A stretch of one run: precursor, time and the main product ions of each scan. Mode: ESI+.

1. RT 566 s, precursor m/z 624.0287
331.9536 / 45, 393.9712 / 58, 475.9954 / 41, 477.9897 / 75, 540.0059 / 108, 622.0281 / 999

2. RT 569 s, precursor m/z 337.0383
98.9738 / 41, 131.0010 / 999, 149.0114 / 315, 151.0068 / 608, 167.0222 / 63, 169.0176 / 139, 244.9936 / 474, 263.0046 / 332

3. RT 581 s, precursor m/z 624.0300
331.9544 / 46, 393.9724 / 62, 455.9869 / 50, 475.9940 / 51, 477.9920 / 70, 540.0079 / 125, 622.0275 / 999

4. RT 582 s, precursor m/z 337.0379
112.9905 / 41, 131.0011 / 999, 149.0115 / 331, 151.0075 / 610, 167.0225 / 65, 169.0194 / 145, 244.9943 / 553, 263.0045 / 341

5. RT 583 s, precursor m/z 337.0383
112.9898 / 47, 131.0009 / 999, 149.0111 / 339, 151.0074 / 619, 167.0224 / 62, 169.0179 / 182, 244.9942 / 521, 263.0045 / 427

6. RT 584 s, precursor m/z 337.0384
112.9903 / 46, 131.0012 / 999, 149.0114 / 357, 151.0072 / 610, 167.0215 / 79, 169.0181 / 202, 244.9939 / 481, 263.0050 / 347

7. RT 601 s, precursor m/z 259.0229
70.9581 / 68, 72.9367 / 285, 74.9316 / 65, 82.9796 / 62, 86.9530 / 54, 89.9397 / 73, 90.9468 / 46, 98.9751 / 86, 100.9680 / 69, 100.9910 / 62, 101.9400 / 88, 102.9476 / 193, 104.9431 / 123, 112.9906 / 152, 116.9628 / 309, 118.9423 / 91, 128.9627 / 83, 131.0012 / 997, 134.9738 / 50, 146.9730 / 341, 149.0119 / 334, 162.9904 / 91, 164.9842 / 999, 166.9791 / 383, 174.9802 / 71, 178.9636 / 255, 184.9887 / 64

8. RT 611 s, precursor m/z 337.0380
112.9899 / 56, 131.0010 / 999, 132.0045 / 41, 149.0117 / 385, 151.0071 / 637, 167.0222 / 50, 169.0178 / 193, 223.0474 / 48, 244.9936 / 518, 263.0042 / 390

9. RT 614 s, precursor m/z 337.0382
131.0009 / 999, 149.0118 / 333, 151.0071 / 622, 167.0212 / 57, 169.0184 / 145, 244.9937 / 559, 263.0049 / 372

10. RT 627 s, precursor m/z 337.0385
112.9898 / 59, 131.0007 / 999, 149.0116 / 341, 151.0074 / 653, 167.0226 / 61, 169.0174 / 180, 244.9942 / 512, 263.0041 / 375

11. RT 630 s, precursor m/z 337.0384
131.0010 / 999, 149.0118 / 327, 151.0073 / 534, 167.0231 / 57, 169.0178 / 164, 244.9938 / 456, 263.0048 / 309

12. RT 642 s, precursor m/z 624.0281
393.9691 / 45, 455.9867 / 70, 477.9875 / 90, 540.0054 / 120, 558.0182 / 43, 622.0284 / 999

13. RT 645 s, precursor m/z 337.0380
112.9908 / 59, 131.0008 / 999, 149.0116 / 326, 151.0072 / 663, 167.0220 / 49, 169.0186 / 157, 223.0496 / 40, 244.9937 / 486, 263.0045 / 344

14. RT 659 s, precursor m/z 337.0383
112.9905 / 49, 131.0010 / 999, 149.0118 / 355, 151.0075 / 580, 167.0224 / 61, 169.0177 / 157, 244.9941 / 423, 263.0046 / 316

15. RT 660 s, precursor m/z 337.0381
131.0009 / 999, 149.0119 / 308, 151.0073 / 683, 167.0213 / 49, 169.0182 / 171, 244.9943 / 559, 263.0056 / 307

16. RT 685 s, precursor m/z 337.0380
112.9905 / 56, 131.0009 / 999, 132.0046 / 44, 149.0116 / 324, 151.0072 / 722, 169.0181 / 165, 244.9940 / 499, 263.0040 / 320

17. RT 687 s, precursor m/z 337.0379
112.9903 / 50, 131.0009 / 999, 149.0119 / 336, 151.0074 / 574, 169.0182 / 165, 244.9938 / 442, 263.0049 / 298

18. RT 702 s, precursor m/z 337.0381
98.9745 / 41, 112.9911 / 48, 131.0012 / 999, 149.0112 / 353, 151.0071 / 591, 167.0215 / 58, 169.0173 / 151, 244.9932 / 457, 263.0049 / 287

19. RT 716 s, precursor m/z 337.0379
131.0007 / 999, 149.0116 / 339, 151.0074 / 638, 167.0230 / 60, 169.0178 / 193, 244.9937 / 523, 245.9968 / 43, 263.0050 / 320

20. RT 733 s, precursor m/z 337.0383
112.9896 / 54, 131.0008 / 999, 132.0047 / 44, 149.0115 / 369, 151.0074 / 630, 169.0183 / 143, 244.9939 / 531, 263.0043 / 400

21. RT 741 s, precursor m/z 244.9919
70.0656 / 48, 82.9801 / 145, 98.0596 / 53, 98.9751 / 161, 100.9902 / 50, 112.9905 / 227, 120.0798 / 105, 131.0009 / 999, 149.0119 / 306, 151.0072 / 114, 154.0722 / 63

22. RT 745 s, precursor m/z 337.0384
112.9912 / 56, 131.0009 / 999, 149.0119 / 317, 151.0074 / 644, 167.0242 / 45, 169.0178 / 157, 244.9937 / 470, 263.0047 / 339

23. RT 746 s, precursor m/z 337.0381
112.9899 / 47, 131.0008 / 999, 149.0116 / 339, 151.0071 / 718, 169.0182 / 158, 244.9943 / 540, 263.0043 / 352

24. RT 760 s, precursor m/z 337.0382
112.9912 / 45, 131.0009 / 999, 149.0118 / 322, 151.0070 / 711, 167.0232 / 40, 169.0180 / 182, 244.9936 / 565, 263.0045 / 336

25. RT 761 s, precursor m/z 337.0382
112.9900 / 41, 131.0009 / 999, 149.0115 / 295, 151.0071 / 635, 167.0224 / 53, 169.0179 / 172, 244.9939 / 520, 263.0045 / 356

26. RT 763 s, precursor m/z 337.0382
112.9904 / 48, 131.0010 / 999, 149.0116 / 342, 151.0071 / 705, 167.0232 / 58, 169.0178 / 173, 244.9938 / 538, 263.0043 / 384

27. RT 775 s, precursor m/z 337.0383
112.9903 / 44, 131.0011 / 999, 149.0118 / 299, 151.0076 / 623, 167.0217 / 50, 169.0182 / 144, 244.9939 / 482, 263.0047 / 294

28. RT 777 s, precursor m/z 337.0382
112.9901 / 55, 131.0009 / 999, 149.0117 / 293, 151.0073 / 594, 167.0221 / 45, 169.0179 / 140, 244.9939 / 489, 263.0045 / 312

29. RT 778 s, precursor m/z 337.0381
112.9907 / 43, 131.0009 / 999, 132.0044 / 42, 149.0116 / 317, 151.0073 / 624, 167.0218 / 46, 169.0182 / 158, 244.9940 / 459, 263.0050 / 336

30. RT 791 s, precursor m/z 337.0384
112.9902 / 42, 131.0009 / 999, 149.0117 / 319, 151.0073 / 642, 167.0222 / 41, 169.0184 / 160, 244.9937 / 528, 263.0045 / 311

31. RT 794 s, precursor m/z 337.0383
131.0011 / 999, 149.0116 / 337, 151.0072 / 621, 169.0182 / 154, 244.9939 / 561, 263.0050 / 362

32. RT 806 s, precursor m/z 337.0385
112.9904 / 56, 131.0011 / 999, 149.0115 / 302, 151.0073 / 677, 167.0222 / 44, 169.0183 / 155, 244.9939 / 500, 263.0045 / 333

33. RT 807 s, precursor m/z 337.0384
112.9900 / 53, 131.0009 / 999, 149.0113 / 283, 151.0070 / 608, 167.0215 / 48, 169.0182 / 142, 244.9942 / 473, 263.0045 / 274

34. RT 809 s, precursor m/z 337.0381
131.0011 / 999, 149.0119 / 290, 151.0073 / 657, 167.0223 / 53, 169.0181 / 171, 244.9941 / 562, 263.0049 / 350

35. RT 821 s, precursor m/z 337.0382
112.9907 / 48, 131.0008 / 999, 149.0115 / 322, 151.0070 / 719, 167.0216 / 43, 169.0180 / 162, 244.9937 / 580, 263.0050 / 369

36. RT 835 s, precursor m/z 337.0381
131.0010 / 999, 149.0116 / 309, 151.0072 / 633, 169.0176 / 157, 244.9938 / 487, 263.0049 / 303

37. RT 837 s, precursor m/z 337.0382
131.0007 / 999, 149.0117 / 320, 151.0069 / 631, 167.0220 / 45, 169.0176 / 161, 244.9938 / 521, 263.0043 / 362, 337.0412 / 40

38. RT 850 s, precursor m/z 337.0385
112.9904 / 47, 131.0008 / 999, 149.0117 / 390, 151.0073 / 783, 169.0180 / 210, 244.9933 / 551, 263.0044 / 409

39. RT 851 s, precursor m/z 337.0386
112.9907 / 46, 131.0010 / 999, 149.0117 / 313, 151.0076 / 625, 169.0181 / 167, 244.9940 / 496, 263.0045 / 330

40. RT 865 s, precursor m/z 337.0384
112.9915 / 66, 131.0010 / 999, 149.0118 / 419, 151.0075 / 639, 167.0216 / 41, 169.0185 / 139, 244.9942 / 513, 263.0052 / 351, 337.0403 / 48

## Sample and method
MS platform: impact
Run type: blank
Dataset: Burkholderia trimethoprim LB
Keywords: Burkholderia, Trimethoprim
